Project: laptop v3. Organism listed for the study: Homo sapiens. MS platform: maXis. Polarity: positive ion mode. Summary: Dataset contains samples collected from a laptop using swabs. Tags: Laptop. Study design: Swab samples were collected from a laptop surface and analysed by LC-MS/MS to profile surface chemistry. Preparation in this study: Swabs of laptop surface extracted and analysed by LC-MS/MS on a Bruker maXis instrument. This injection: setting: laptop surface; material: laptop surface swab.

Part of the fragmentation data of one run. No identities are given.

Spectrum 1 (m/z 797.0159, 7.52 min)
{"MZ": [265.9784,313.2699,421.3000,505.3558,775.5374,793.5538,794.5237,794.8389,795.4998,797.0178],
 "intensity": [16.0,17.9,16.6,22.0,17.1,21.2,52.7,16.3,17.9,100.0]}

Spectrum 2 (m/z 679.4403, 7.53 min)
{"MZ": [197.0807,211.0904,227.1261,423.1982,491.3325,505.3499,506.3485,677.4304,677.4802,679.4412],
 "intensity": [4.3,7.1,4.0,10.8,8.2,12.2,4.8,5.9,7.6,100.0]}

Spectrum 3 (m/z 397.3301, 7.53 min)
{"MZ": [161.0762,174.9954,189.9706,207.0745,241.1410,255.2114,322.0685,327.0912,331.0773,397.3279],
 "intensity": [7.5,5.5,7.2,6.5,5.2,5.2,8.1,7.0,5.7,100.0]}

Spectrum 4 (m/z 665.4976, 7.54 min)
{"MZ": [209.0789,293.1398,353.2294,354.2296,409.2602,411.2585,651.4644,662.4791,663.4526,665.4956],
 "intensity": [8.8,5.8,31.9,8.8,6.2,6.0,6.4,11.3,14.7,100.0]}

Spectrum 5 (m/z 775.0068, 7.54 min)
{"MZ": [184.0736,337.0989,421.3243,665.4931,771.4785,771.5358,772.5234,772.5611,772.6091,775.0030],
 "intensity": [31.2,21.9,20.5,19.8,28.4,22.1,22.4,17.0,22.1,100.0]}

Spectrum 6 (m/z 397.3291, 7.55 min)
{"MZ": [105.0714,117.9595,125.0986,132.0885,170.9993,185.1391,197.0765,199.0214,395.3603,397.3273],
 "intensity": [11.0,7.1,10.1,7.3,10.2,7.9,8.4,8.2,14.8,100.0]}

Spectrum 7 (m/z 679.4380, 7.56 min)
{"MZ": [125.1028,127.0411,211.0944,227.1246,491.3357,493.3377,505.3469,619.3582,675.5297,677.4668],
 "intensity": [33.0,33.0,40.5,44.9,72.9,37.8,100.0,32.4,47.0,95.6]}

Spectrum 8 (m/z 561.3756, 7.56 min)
{"MZ": [209.1135,234.1270,249.1111,250.1127,263.1575,305.1363,313.2765,493.3478,524.3743,561.3751],
 "intensity": [10.0,9.6,28.8,16.1,10.6,15.4,9.0,7.8,13.8,100.0]}

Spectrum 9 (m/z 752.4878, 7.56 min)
{"MZ": [226.9490,335.2518,353.2978,633.4142,748.5179,749.4048,749.4791,750.4124,750.4836,752.4905],
 "intensity": [10.7,11.8,14.2,8.7,18.1,21.0,28.8,19.8,22.3,100.0]}

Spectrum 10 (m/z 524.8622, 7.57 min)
{"MZ": [253.1365,257.2748,289.1490,313.2612,325.2122,459.3346,483.3482,521.3765,522.3802,524.8618],
 "intensity": [4.9,3.5,3.9,3.8,5.8,4.3,3.5,5.8,7.8,100.0]}

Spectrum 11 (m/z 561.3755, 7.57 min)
{"MZ": [126.0635,233.1209,249.1066,250.1164,263.1660,305.1339,306.1409,524.3652,559.3656,561.3751],
 "intensity": [3.2,4.2,22.0,4.0,3.5,12.0,3.6,3.4,4.4,100.0]}

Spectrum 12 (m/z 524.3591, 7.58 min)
{"MZ": [149.1458,177.1692,209.1183,253.1422,375.2635,401.2934,483.3503,516.9805,521.3701,524.3600],
 "intensity": [2.0,2.0,2.2,3.7,2.0,2.8,3.2,2.1,2.8,100.0]}

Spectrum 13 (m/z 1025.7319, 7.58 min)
{"MZ": [158.9678,249.1144,340.4039,561.3698,561.4561,562.3793,1022.7142,1023.6702,1023.7388,1025.7310],
 "intensity": [6.6,5.2,4.4,4.3,4.2,5.2,4.2,6.6,6.0,100.0]}

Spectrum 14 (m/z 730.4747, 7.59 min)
{"MZ": [227.1303,453.2560,483.3643,665.4921,666.4951,727.4417,727.4850,727.5544,728.4979,730.4751],
 "intensity": [13.7,8.5,10.2,31.6,8.9,16.4,16.3,8.4,53.7,100.0]}

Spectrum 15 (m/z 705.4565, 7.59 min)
{"MZ": [158.9622,211.0894,281.0906,377.2350,403.3076,423.2010,585.4414,702.4423,703.4888,705.4634],
 "intensity": [28.8,20.2,19.5,21.6,17.1,19.2,18.7,17.1,70.7,100.0]}

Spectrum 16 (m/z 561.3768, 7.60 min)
{"MZ": [90.9287,219.0606,249.1103,261.1436,267.2951,305.1635,470.8378,524.8686,559.3949,561.3753],
 "intensity": [4.3,6.2,14.2,4.7,5.1,5.7,4.6,5.7,11.5,100.0]}

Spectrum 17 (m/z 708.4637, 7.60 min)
{"MZ": [181.1216,365.1310,435.2292,453.2450,705.3849,705.4661,706.3877,706.4520,706.4936,708.4626],
 "intensity": [4.0,5.1,4.1,6.4,17.7,21.5,11.5,9.6,9.0,100.0]}

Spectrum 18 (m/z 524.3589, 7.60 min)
{"MZ": [173.0799,313.2748,382.2567,387.2417,483.3433,485.3623,521.3804,522.3250,522.3893,524.3606],
 "intensity": [2.8,4.4,3.1,3.3,3.3,4.3,4.9,3.0,3.3,100.0]}

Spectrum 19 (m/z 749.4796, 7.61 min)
{"MZ": [227.1248,267.1200,493.2327,494.2372,505.3440,561.3753,629.4561,747.4701,747.5162,749.4791],
 "intensity": [12.8,34.0,18.1,9.0,9.4,17.0,19.9,11.7,16.4,100.0]}

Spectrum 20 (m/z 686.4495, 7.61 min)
{"MZ": [203.1678,377.2192,385.2332,387.2441,505.3505,682.5002,683.3507,683.4838,684.4529,686.4504],
 "intensity": [2.6,3.1,2.7,2.6,3.1,4.3,2.7,3.0,5.8,100.0]}

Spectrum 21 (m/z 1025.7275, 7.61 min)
{"MZ": [158.9592,161.2045,351.2159,430.7305,762.3180,953.5737,1022.6477,1022.7499,1023.7127,1025.7340],
 "intensity": [8.0,6.2,5.4,5.2,6.2,5.2,5.4,7.3,7.0,100.0]}

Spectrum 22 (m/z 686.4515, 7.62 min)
{"MZ": [385.2342,409.2544,435.1992,503.3312,505.3414,682.5018,683.4829,684.4540,684.9501,686.4507],
 "intensity": [2.3,2.2,2.6,2.6,6.4,2.9,2.8,3.2,2.2,100.0]}

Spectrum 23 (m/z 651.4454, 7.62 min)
{"MZ": [393.2165,395.2101,396.2143,450.2956,467.3669,477.3564,585.4144,586.4166,649.4361,651.4435],
 "intensity": [15.5,25.1,15.7,13.5,16.1,17.5,32.3,18.9,58.8,100.0]}

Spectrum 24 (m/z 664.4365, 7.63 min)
{"MZ": [351.2166,353.2354,409.2534,493.3486,549.3716,660.4253,661.3824,661.4676,662.4532,664.4392],
 "intensity": [3.5,4.1,4.6,4.7,3.2,3.2,3.1,9.2,12.0,100.0]}

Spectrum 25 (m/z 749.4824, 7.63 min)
{"MZ": [227.1292,267.1226,491.2077,493.2335,505.3430,629.4567,664.4324,746.5965,747.4716,749.4911],
 "intensity": [24.2,37.5,28.5,33.7,28.5,39.4,28.5,25.8,81.3,100.0]}

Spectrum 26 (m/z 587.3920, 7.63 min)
{"MZ": [122.8934,164.1136,249.1107,277.2303,333.1625,387.2439,449.3496,569.4440,585.4218,587.3942],
 "intensity": [17.0,16.2,55.6,17.0,21.2,35.7,15.6,16.8,64.8,100.0]}

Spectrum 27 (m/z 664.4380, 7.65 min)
{"MZ": [195.0965,211.0926,222.8088,353.2324,365.1445,606.3876,649.4843,661.4549,662.4675,664.4401],
 "intensity": [4.7,4.4,3.2,4.4,3.9,3.2,3.4,9.8,6.0,100.0]}

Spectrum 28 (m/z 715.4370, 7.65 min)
{"MZ": [203.0649,233.0741,259.1115,459.1982,460.1938,527.3332,531.3549,545.3487,713.4786,715.4377],
 "intensity": [15.9,84.5,17.5,32.7,17.5,41.7,29.2,16.7,23.5,100.0]}

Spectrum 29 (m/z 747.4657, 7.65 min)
{"MZ": [107.0819,265.1074,291.1732,379.2242,493.2337,493.3462,505.3437,716.4185,745.5043,747.4643],
 "intensity": [13.8,16.0,18.2,13.2,12.5,13.2,14.9,12.5,12.5,100.0]}

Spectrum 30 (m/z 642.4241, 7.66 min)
{"MZ": [317.1740,486.3862,585.4070,586.4146,639.4283,639.4435,639.4616,640.0806,640.4343,642.4246],
 "intensity": [6.0,2.6,2.5,2.9,2.3,2.7,3.5,2.3,2.6,100.0]}

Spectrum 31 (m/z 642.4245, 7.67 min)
{"MZ": [305.1704,317.1701,320.1469,575.3953,584.3859,628.5543,639.4251,639.4606,640.4554,642.4261],
 "intensity": [2.7,5.5,3.1,2.2,3.1,2.5,4.9,6.2,5.3,100.0]}

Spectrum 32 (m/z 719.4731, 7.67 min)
{"MZ": [97.0981,209.0753,211.0921,531.3696,687.4623,687.9557,715.4399,716.4594,717.4818,719.4760],
 "intensity": [12.5,12.0,15.9,40.9,12.3,12.5,14.2,12.5,22.3,100.0]}

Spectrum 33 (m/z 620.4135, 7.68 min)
{"MZ": [155.1108,337.2024,347.2204,365.1341,463.3334,551.3762,617.4393,617.9334,618.4426,620.4125],
 "intensity": [2.5,2.0,3.8,2.4,2.0,2.1,6.9,2.7,5.1,100.0]}

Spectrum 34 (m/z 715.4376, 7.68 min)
{"MZ": [211.0908,233.0729,389.2606,401.2300,415.2350,417.2217,433.3151,527.3325,531.3608,622.4323],
 "intensity": [66.4,76.3,58.8,62.6,58.0,59.5,72.5,100.0,60.3,63.4]}

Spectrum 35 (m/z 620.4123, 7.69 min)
{"MZ": [313.2750,335.1974,361.2004,365.1375,367.2137,441.3409,477.3802,617.4411,618.4357,620.4128],
 "intensity": [1.7,1.7,2.2,2.1,2.4,1.8,1.9,5.4,6.0,100.0]}

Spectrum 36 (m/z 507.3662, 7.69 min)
{"MZ": [135.0790,195.1008,251.1227,276.9429,285.7180,313.2681,325.2635,433.3400,505.3605,507.3650],
 "intensity": [9.7,28.8,11.8,10.7,7.9,22.3,8.6,8.9,13.4,100.0]}

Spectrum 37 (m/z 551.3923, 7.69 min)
{"MZ": [191.1897,211.0916,267.1148,341.2974,342.3156,404.2000,507.3742,548.3431,549.3749,551.3893],
 "intensity": [11.1,12.6,10.9,10.1,14.2,15.4,10.1,9.3,33.3,100.0]}

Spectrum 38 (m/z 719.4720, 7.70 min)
{"MZ": [226.9571,391.2427,437.2589,438.2143,531.3661,533.3720,716.5007,717.4897,717.5319,719.4764],
 "intensity": [18.4,19.0,19.7,21.2,26.3,29.6,19.9,44.7,25.2,100.0]}

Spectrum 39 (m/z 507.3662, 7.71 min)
{"MZ": [131.0759,195.0948,251.1487,313.2821,343.8547,399.6985,437.3207,505.3448,505.4102,507.3650],
 "intensity": [5.6,11.0,6.2,7.8,5.4,5.4,5.6,16.6,4.7,100.0]}

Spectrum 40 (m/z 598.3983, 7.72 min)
{"MZ": [245.0816,303.1863,317.1762,370.3307,432.4250,489.2235,594.8654,595.4153,596.4244,598.3980],
 "intensity": [2.0,1.9,4.2,1.7,1.8,1.8,2.0,3.7,2.2,100.0]}

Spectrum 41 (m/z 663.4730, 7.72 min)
{"MZ": [125.1005,209.0787,260.1783,351.2152,379.2455,409.2174,477.3601,505.3737,660.4576,663.4781],
 "intensity": [13.1,11.2,10.7,12.6,13.1,16.7,17.2,10.8,10.5,100.0]}

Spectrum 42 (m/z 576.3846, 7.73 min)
{"MZ": [184.0076,233.0793,299.1694,317.1769,319.1911,507.3671,508.3624,573.3811,574.3885,576.3843],
 "intensity": [2.0,3.9,2.6,3.9,1.8,8.2,3.3,13.4,9.8,100.0]}

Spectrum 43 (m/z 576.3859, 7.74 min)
{"MZ": [233.0787,234.0805,289.1031,299.1661,317.1704,507.3667,508.3698,573.3934,574.3802,576.3849],
 "intensity": [3.8,2.9,2.6,2.6,3.4,4.2,4.4,10.3,6.5,100.0]}

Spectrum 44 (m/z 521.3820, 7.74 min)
{"MZ": [147.1156,199.1819,209.1178,265.1462,311.1498,451.3476,488.3446,518.4646,519.3635,521.3835],
 "intensity": [4.6,4.8,6.5,9.1,5.3,5.7,5.0,5.4,12.6,100.0]}

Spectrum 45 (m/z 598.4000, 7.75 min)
{"MZ": [226.9513,231.1734,249.1235,279.9224,317.1698,428.2919,533.3766,595.4097,596.4247,598.3990],
 "intensity": [28.2,21.7,22.8,20.6,30.8,19.2,45.6,29.0,23.9,100.0]}

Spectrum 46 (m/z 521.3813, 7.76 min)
{"MZ": [143.0818,173.1037,209.1125,279.1906,286.8377,378.3018,483.4347,519.3618,519.8155,521.3772],
 "intensity": [12.0,12.8,17.3,12.5,12.8,12.5,13.0,40.1,12.8,100.0]}

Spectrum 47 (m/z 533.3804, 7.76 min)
{"MZ": [107.0930,128.9558,156.0854,162.9413,221.1154,277.1461,339.2988,358.1410,531.3591,533.3799],
 "intensity": [10.9,11.5,12.8,10.2,15.6,13.7,10.7,9.8,28.4,100.0]}

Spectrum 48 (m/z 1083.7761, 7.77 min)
{"MZ": [131.9538,226.9512,227.1724,280.0551,358.9242,573.3609,696.5034,820.9268,1079.7469,1083.7720],
 "intensity": [4.0,4.6,4.2,4.2,4.1,4.8,4.1,4.2,5.2,100.0]}

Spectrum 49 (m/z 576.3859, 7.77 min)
{"MZ": [211.0931,293.1531,317.1198,317.1730,319.1502,319.1929,573.3958,574.3781,574.4136,576.3852],
 "intensity": [13.5,10.0,11.4,26.7,15.2,10.0,17.3,20.7,27.8,100.0]}

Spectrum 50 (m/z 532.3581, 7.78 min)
{"MZ": [195.1001,249.1148,314.3073,387.2460,459.3371,463.3398,529.3524,529.3842,530.3694,532.3587],
 "intensity": [3.5,2.4,2.3,2.2,2.3,3.1,2.2,2.5,2.8,100.0]}

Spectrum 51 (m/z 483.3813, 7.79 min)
{"MZ": [155.1081,178.0971,221.0373,289.1663,301.2261,421.2137,441.3295,479.1464,480.3751,481.3602],
 "intensity": [48.6,49.5,40.8,42.7,48.6,50.5,100.0,53.4,40.8,42.7]}

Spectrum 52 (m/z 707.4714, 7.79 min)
{"MZ": [137.0583,158.9630,160.9650,211.0959,253.1410,451.2256,666.4958,704.4786,705.4770,707.4720],
 "intensity": [15.4,16.2,15.4,21.3,15.7,20.8,17.2,17.5,47.9,100.0]}

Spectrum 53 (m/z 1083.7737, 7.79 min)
{"MZ": [265.9550,307.1857,451.3471,482.3860,508.3519,575.3788,860.5822,1081.6594,1081.7429,1083.7711],
 "intensity": [6.5,3.9,3.9,4.2,4.0,4.0,4.7,5.9,6.4,100.0]}

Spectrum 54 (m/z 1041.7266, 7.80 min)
{"MZ": [265.9545,430.9148,561.3682,566.8752,573.4157,589.4113,1037.7230,1038.7239,1039.7042,1041.7313],
 "intensity": [13.8,17.1,16.2,18.6,14.8,14.8,15.5,20.0,19.0,100.0]}

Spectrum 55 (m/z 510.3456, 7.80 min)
{"MZ": [231.1016,406.1604,467.3483,468.3562,483.2727,504.1130,507.3623,507.4030,508.3681,510.3456],
 "intensity": [3.0,2.7,19.1,3.7,2.5,2.5,3.9,3.0,3.2,100.0]}

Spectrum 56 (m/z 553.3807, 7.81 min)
{"MZ": [233.1151,489.3402,489.3620,550.3832,550.7070,551.0316,551.3880,551.4442,551.7227,553.3817],
 "intensity": [3.5,2.5,2.9,3.9,2.9,3.6,4.8,2.8,2.6,100.0]}

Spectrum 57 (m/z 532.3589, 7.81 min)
{"MZ": [161.0608,251.1294,277.1426,463.3817,466.3525,489.3422,495.2920,517.3701,530.4406,532.3590],
 "intensity": [10.4,8.0,10.0,5.4,6.7,10.2,6.4,5.6,9.1,100.0]}

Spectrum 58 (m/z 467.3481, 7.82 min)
{"MZ": [119.0962,182.2018,185.0933,197.1021,202.0148,242.0586,278.0586,365.6574,465.3441,467.3477],
 "intensity": [12.3,11.8,15.2,14.2,13.4,10.4,10.7,11.2,21.1,100.0]}

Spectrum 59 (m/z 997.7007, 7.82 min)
{"MZ": [226.9515,233.1143,333.2066,505.3326,533.3839,535.3982,981.7034,993.6204,993.7209,997.7024],
 "intensity": [40.9,21.0,24.0,17.3,22.9,25.9,16.2,28.6,19.6,100.0]}

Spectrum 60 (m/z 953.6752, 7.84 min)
{"MZ": [226.9503,233.1152,318.2713,483.3684,484.3605,489.3539,882.6529,950.6967,951.6483,953.6724],
 "intensity": [7.8,19.0,5.4,8.8,5.5,25.9,5.9,7.5,5.9,100.0]}
